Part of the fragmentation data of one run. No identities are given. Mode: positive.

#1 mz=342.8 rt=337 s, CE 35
296.7 (10000)
324.2 (6646)
325.2 (918)

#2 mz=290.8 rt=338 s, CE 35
206.9 (10000)

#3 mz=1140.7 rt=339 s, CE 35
1081.6 (10000)
1082.7 (6367)
1121.7 (3867)
1083.7 (2673)
1122.7 (2216)
1123.7 (1046)
1084.8 (860)
1010.5 (562)
1053.7 (464)

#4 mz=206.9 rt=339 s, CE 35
122.9 (10000)

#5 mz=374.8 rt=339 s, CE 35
290.8 (10000)
308.1 (504)

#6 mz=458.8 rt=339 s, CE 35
290.8 (10000)
374.6 (2452)
206.9 (1768)

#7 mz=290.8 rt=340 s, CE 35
207.0 (10000)

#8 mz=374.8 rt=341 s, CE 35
290.8 (10000)
308.1 (682)

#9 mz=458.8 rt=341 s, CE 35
290.8 (10000)
374.6 (2593)
207.0 (1449)

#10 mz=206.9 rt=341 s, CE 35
123.0 (10000)

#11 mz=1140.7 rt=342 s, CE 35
1081.7 (10000)
1082.7 (5781)
1121.7 (3638)
1122.7 (2369)
1083.7 (1951)
1123.7 (896)
1084.7 (718)
1053.6 (423)

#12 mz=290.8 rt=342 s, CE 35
206.9 (10000)

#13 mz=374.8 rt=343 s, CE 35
290.8 (10000)
308.1 (1154)

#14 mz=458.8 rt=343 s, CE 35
290.7 (10000)
374.7 (3254)
206.9 (1498)

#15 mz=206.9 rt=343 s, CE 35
122.9 (10000)

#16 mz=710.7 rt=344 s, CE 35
664.6 (10000)
542.4 (9678)
627.9 (4441)
626.7 (3870)
458.7 (2981)
543.8 (2507)
580.7 (1458)
626.0 (1132)
479.0 (937)
463.0 (771)

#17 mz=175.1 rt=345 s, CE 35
158.2 (10000)
157.1 (6313)
116.1 (5444)
60.1 (5396)
130.1 (3606)
159.2 (745)
70.0 (706)
112.1 (579)
131.2 (404)

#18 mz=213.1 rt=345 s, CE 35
196.1 (10000)
195.1 (1758)
197.2 (731)

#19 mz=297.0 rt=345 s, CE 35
251.1 (10000)

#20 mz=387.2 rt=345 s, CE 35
213.1 (10000)
196.0 (1115)
253.1 (533)

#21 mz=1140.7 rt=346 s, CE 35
1081.6 (10000)
1082.6 (5933)
1121.6 (3889)
1122.7 (2279)
1083.6 (2126)
1123.7 (623)
1010.6 (522)
1084.7 (428)

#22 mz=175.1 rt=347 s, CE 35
158.1 (10000)
157.1 (7651)
116.1 (5645)
60.0 (4854)
130.1 (3564)
70.1 (846)
159.1 (841)
112.2 (673)
114.2 (402)

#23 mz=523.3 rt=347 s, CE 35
349.1 (10000)
175.2 (4202)

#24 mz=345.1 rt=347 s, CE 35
213.1 (10000)

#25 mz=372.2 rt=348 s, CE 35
198.1 (10000)
154.2 (1010)
199.1 (536)

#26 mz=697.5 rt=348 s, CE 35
523.0 (10000)
349.2 (3562)
524.1 (928)

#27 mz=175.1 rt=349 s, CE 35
158.1 (10000)
157.1 (6445)
116.2 (5371)
60.1 (4763)
130.1 (4109)
70.1 (712)
159.1 (527)
112.1 (518)
140.2 (425)

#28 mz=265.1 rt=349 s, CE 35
133.1 (10000)

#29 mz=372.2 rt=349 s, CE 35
198.2 (10000)
154.2 (1063)
199.1 (728)

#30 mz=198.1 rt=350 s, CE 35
154.2 (10000)
155.2 (906)
95.1 (649)

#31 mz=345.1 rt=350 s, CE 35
213.1 (10000)
211.1 (637)

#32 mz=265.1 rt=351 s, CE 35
133.2 (10000)

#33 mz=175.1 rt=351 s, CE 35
158.2 (10000)
157.1 (6353)
116.1 (4983)
60.1 (4351)
130.1 (3350)
159.1 (813)
70.1 (720)
112.1 (563)
115.5 (478)

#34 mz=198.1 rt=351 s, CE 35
154.2 (10000)
155.2 (890)
95.2 (616)

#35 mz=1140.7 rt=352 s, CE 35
1081.6 (10000)
1082.7 (5674)
1121.6 (3848)
1122.7 (2559)
1083.7 (2001)
1123.7 (663)
1010.5 (521)
1084.7 (440)
1011.6 (424)
1111.8 (410)

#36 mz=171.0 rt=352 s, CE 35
153.0 (10000)
154.1 (6484)
124.1 (2722)
155.1 (2107)
126.2 (1348)
89.1 (1246)
109.1 (1016)
130.0 (778)
125.4 (524)

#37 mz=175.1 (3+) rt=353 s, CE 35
158.1 (10000)
157.2 (6943)
116.1 (5010)
60.1 (4578)
130.1 (3633)
159.2 (871)
70.1 (721)
112.1 (553)

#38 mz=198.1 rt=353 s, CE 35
154.2 (10000)
155.2 (805)
95.1 (698)

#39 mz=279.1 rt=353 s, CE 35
147.1 (10000)

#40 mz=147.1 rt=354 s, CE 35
130.0 (10000)
131.0 (444)

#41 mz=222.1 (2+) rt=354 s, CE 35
133.1 (10000)
162.9 (3276)

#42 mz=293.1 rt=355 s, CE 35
147.1 (10000)
130.1 (549)

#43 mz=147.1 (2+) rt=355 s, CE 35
130.0 (10000)
131.1 (472)

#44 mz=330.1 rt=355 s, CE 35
184.1 (10000)
311.1 (1370)

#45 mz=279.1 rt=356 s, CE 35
147.1 (10000)

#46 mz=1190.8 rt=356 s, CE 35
1101.4 (10000)
665.4 (766)
1043.6 (583)
892.5 (520)

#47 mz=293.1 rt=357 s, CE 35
147.1 (10000)
130.2 (486)

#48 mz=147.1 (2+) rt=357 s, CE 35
130.1 (10000)
102.1 (671)
131.1 (414)

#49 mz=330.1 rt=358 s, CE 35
184.2 (10000)
311.1 (2649)
312.2 (540)
196.2 (439)

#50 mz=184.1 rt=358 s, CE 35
86.1 (10000)
125.1 (2881)
167.1 (2849)
60.1 (1284)
87.2 (668)
166.1 (538)
168.1 (534)

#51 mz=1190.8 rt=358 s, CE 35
1101.4 (10000)
665.5 (1139)
1043.3 (1108)
1083.9 (649)

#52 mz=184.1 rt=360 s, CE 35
86.1 (10000)
125.1 (3499)
60.1 (1161)
167.1 (1023)
166.4 (584)
87.1 (558)

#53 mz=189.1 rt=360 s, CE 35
172.1 (10000)
144.2 (6665)
171.2 (5640)
158.2 (4814)
74.0 (4033)
116.1 (3477)
115.1 (2810)
133.0 (1797)
173.2 (950)
70.1 (867)

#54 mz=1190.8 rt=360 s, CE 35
1101.6 (10000)

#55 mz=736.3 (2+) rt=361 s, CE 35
718.5 (10000)
322.3 (7017)
496.5 (6909)
407.1 (6328)
716.3 (3613)
637.7 (3462)
548.1 (2472)
533.3 (2155)
698.1 (1995)
515.4 (1868)

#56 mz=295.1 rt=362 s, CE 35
148.0 (10000)

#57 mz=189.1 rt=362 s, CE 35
172.1 (10000)
144.1 (6826)
171.2 (4897)
158.1 (4629)
74.1 (3997)
116.2 (3508)
115.1 (2170)
133.1 (1943)
173.2 (767)
70.1 (765)

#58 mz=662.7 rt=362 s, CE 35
484.3 (10000)
315.2 (7065)
487.9 (4202)

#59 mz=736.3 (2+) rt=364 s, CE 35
532.5 (10000)
584.8 (8081)
464.4 (7236)
520.1 (5820)
393.4 (5605)
698.6 (2219)
465.3 (1993)

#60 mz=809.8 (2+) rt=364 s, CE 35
736.5 (10000)
680.1 (9082)
1164.5 (3860)
666.2 (3411)
788.0 (2974)
722.7 (2369)
1165.6 (1566)
788.8 (1488)
737.5 (1196)
1065.4 (1147)

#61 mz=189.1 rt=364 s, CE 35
172.1 (10000)
144.2 (7231)
158.2 (5752)
171.3 (5225)
74.1 (3589)
116.2 (3481)
115.1 (2969)
133.2 (2302)
132.2 (1039)
170.1 (911)

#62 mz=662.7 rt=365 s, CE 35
383.4 (10000)
511.3 (9082)
382.0 (8608)
455.1 (8315)
515.0 (6733)
392.3 (6235)
486.4 (5957)
390.0 (1976)
516.3 (1429)

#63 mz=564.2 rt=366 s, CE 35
254.9 (10000)
417.0 (2646)
416.4 (514)
325.0 (444)

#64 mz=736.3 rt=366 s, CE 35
456.8 (10000)
379.9 (3230)
512.6 (3159)
520.1 (2822)
383.1 (1332)
458.0 (843)

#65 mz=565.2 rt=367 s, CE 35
255.0 (10000)
416.8 (3455)
256.1 (699)

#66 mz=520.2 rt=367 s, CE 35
255.1 (10000)
177.1 (3398)
417.0 (2878)
207.2 (2703)
148.1 (2373)
178.1 (2294)
162.8 (1927)
176.2 (1519)
502.4 (1205)
208.4 (1029)

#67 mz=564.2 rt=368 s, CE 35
255.0 (10000)
416.9 (2908)

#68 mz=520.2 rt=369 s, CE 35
255.2 (10000)
177.1 (6260)
416.8 (6035)
178.1 (3455)
148.1 (2305)
502.5 (1960)
352.2 (1236)
163.0 (853)
207.2 (803)
429.4 (774)

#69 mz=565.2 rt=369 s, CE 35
254.9 (10000)
416.8 (3032)
256.0 (750)
418.0 (438)
324.9 (412)

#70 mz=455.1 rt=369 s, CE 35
293.2 (10000)
279.5 (9136)
278.0 (5493)
258.4 (4810)
305.2 (4717)
237.4 (4211)
436.3 (3484)
350.9 (1584)
148.0 (1317)
306.3 (935)

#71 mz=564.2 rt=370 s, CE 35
255.0 (10000)
416.9 (2847)
163.1 (430)

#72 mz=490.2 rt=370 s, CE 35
148.1 (10000)

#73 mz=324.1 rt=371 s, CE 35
177.1 (10000)
148.1 (2988)

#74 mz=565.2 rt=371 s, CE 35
255.0 (10000)
416.8 (3621)
256.1 (815)
417.9 (454)
324.8 (426)

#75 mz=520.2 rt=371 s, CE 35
177.2 (10000)
178.2 (1091)
148.0 (565)

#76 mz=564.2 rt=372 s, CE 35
254.9 (10000)
417.1 (2395)
416.3 (906)

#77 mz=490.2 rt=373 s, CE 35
148.1 (10000)
378.1 (629)
360.2 (517)

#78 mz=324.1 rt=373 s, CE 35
177.1 (10000)
148.1 (3188)
134.1 (443)
268.2 (427)

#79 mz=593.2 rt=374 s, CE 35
177.2 (10000)
255.0 (6802)
417.0 (5801)
176.1 (1820)
324.9 (1785)
416.3 (1489)
381.3 (1215)
178.1 (725)
377.3 (578)
398.1 (487)

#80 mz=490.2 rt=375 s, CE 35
148.0 (10000)
378.1 (696)
360.1 (499)

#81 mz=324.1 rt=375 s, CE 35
177.1 (10000)
148.1 (2957)
268.3 (551)

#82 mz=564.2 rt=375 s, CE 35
255.0 (10000)
416.9 (3601)
163.0 (807)
324.9 (533)

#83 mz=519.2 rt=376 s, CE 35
177.0 (10000)

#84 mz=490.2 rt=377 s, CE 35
148.2 (10000)
378.1 (409)

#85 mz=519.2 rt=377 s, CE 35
177.1 (10000)

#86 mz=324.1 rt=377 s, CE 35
177.1 (10000)
148.0 (3247)
268.2 (1153)
134.1 (449)
204.1 (435)

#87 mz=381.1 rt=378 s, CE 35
312.0 (10000)
313.0 (1069)
314.1 (731)
311.3 (669)
219.0 (466)
205.2 (400)

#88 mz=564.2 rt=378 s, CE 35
255.1 (10000)
416.9 (3987)
400.9 (1194)
344.5 (891)
256.1 (783)
554.7 (712)
441.0 (613)
554.0 (494)
308.8 (452)
476.9 (444)

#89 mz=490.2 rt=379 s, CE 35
148.1 (10000)

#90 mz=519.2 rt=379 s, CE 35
177.0 (10000)

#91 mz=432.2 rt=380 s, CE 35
270.0 (10000)
325.0 (8052)
252.1 (5854)
289.0 (3530)
163.0 (2349)
324.4 (2134)
127.0 (1628)
145.0 (1489)
306.7 (1316)
414.2 (1086)

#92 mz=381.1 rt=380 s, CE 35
312.0 (10000)
313.0 (1548)
314.1 (929)
201.0 (638)
219.2 (418)

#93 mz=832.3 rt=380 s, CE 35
490.0 (10000)
699.4 (7314)
810.6 (6074)
611.3 (2979)

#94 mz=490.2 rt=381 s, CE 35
148.1 (10000)

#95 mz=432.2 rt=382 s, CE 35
270.0 (10000)
325.1 (6040)
252.1 (5181)
288.8 (3596)
324.4 (1982)
162.9 (1965)
307.0 (1482)
127.2 (1451)
145.0 (1197)
342.9 (1050)

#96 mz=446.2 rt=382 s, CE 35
283.9 (10000)
324.8 (8916)
266.1 (6440)
289.0 (3530)
163.0 (1818)
258.8 (1378)
342.8 (1300)
145.0 (1267)
306.7 (1203)
127.2 (947)

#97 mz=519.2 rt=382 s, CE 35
177.0 (10000)

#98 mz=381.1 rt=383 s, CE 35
312.0 (10000)
313.0 (1360)
314.1 (770)
219.2 (604)
201.1 (462)

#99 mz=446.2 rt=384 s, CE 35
283.9 (10000)
266.0 (6782)
325.0 (5127)
289.0 (2756)
145.1 (1155)
163.0 (1141)
343.0 (1102)
258.9 (801)
127.1 (769)
276.9 (665)

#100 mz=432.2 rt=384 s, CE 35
270.0 (10000)
325.0 (8242)
252.1 (6011)
289.1 (3618)
163.0 (1993)
306.9 (1653)
343.0 (1639)
127.1 (1460)
145.0 (1385)
258.8 (1033)

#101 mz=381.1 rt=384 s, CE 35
311.9 (10000)
313.0 (1216)
314.1 (945)
219.0 (621)
201.1 (564)

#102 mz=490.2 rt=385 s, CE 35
148.1 (10000)
147.3 (1142)

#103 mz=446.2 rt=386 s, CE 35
284.0 (10000)
324.9 (5205)
266.1 (4851)
289.0 (2705)
258.9 (1118)
306.8 (908)
163.0 (873)
144.8 (744)
324.2 (717)
127.2 (657)

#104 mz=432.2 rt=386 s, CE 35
270.0 (10000)
324.9 (7871)
252.1 (4458)
289.0 (3887)
163.0 (2195)
342.9 (1510)
127.2 (1454)
145.0 (1293)
306.9 (1134)
414.1 (997)

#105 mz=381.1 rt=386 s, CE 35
311.9 (10000)
313.0 (1821)
201.1 (1333)
314.1 (1272)
219.1 (1008)

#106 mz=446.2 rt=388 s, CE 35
284.0 (10000)
266.1 (4680)
325.0 (4495)
289.0 (2722)
162.9 (1332)
265.4 (1079)
145.1 (1027)
306.8 (861)
127.2 (718)
428.2 (696)

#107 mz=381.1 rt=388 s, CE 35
312.1 (10000)
219.1 (1838)
201.1 (1661)
314.0 (1449)
313.1 (1262)
311.1 (613)

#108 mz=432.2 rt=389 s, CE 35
270.0 (10000)
324.8 (9033)
252.0 (6743)
289.1 (4192)
163.0 (2036)
127.1 (1378)
343.0 (1267)
258.9 (1251)
145.1 (1177)
414.1 (944)

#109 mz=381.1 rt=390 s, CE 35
312.0 (10000)
219.2 (2073)
313.0 (1410)
201.1 (1158)
311.4 (853)
314.1 (851)

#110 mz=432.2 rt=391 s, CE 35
270.0 (10000)
324.9 (8721)
252.0 (5225)
289.2 (2369)
163.0 (1909)
342.9 (1848)
145.0 (1334)
259.0 (1066)
127.1 (1028)
307.1 (969)

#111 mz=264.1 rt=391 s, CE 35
246.1 (10000)
228.1 (2556)

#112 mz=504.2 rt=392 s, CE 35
162.1 (10000)
161.1 (715)
144.2 (543)
325.0 (522)

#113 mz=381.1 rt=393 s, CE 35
312.0 (10000)
313.0 (1250)
314.0 (1116)
219.1 (887)
201.1 (873)
311.0 (599)

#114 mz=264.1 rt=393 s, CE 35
246.0 (10000)
228.2 (2455)

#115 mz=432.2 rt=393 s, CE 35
270.0 (10000)
324.8 (8711)
252.0 (6367)
289.0 (3660)
163.1 (2179)
343.0 (1726)
127.1 (1665)
145.0 (1562)
258.9 (1282)
271.1 (882)

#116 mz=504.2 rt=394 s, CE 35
162.2 (10000)
144.2 (530)

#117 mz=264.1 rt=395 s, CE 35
246.1 (10000)
228.1 (2532)

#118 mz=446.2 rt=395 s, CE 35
162.2 (10000)
283.8 (9014)
324.9 (8569)
266.1 (5708)
289.0 (1910)
127.0 (1542)
144.1 (1482)
284.7 (1008)
288.4 (916)
343.0 (886)

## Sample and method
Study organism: Glycine max
Instrument: LTQ-FT (Thermo Fisher Scientific)
Run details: cultivar: Tanbakuro; organism: Glycine max; tissue: green seed
Data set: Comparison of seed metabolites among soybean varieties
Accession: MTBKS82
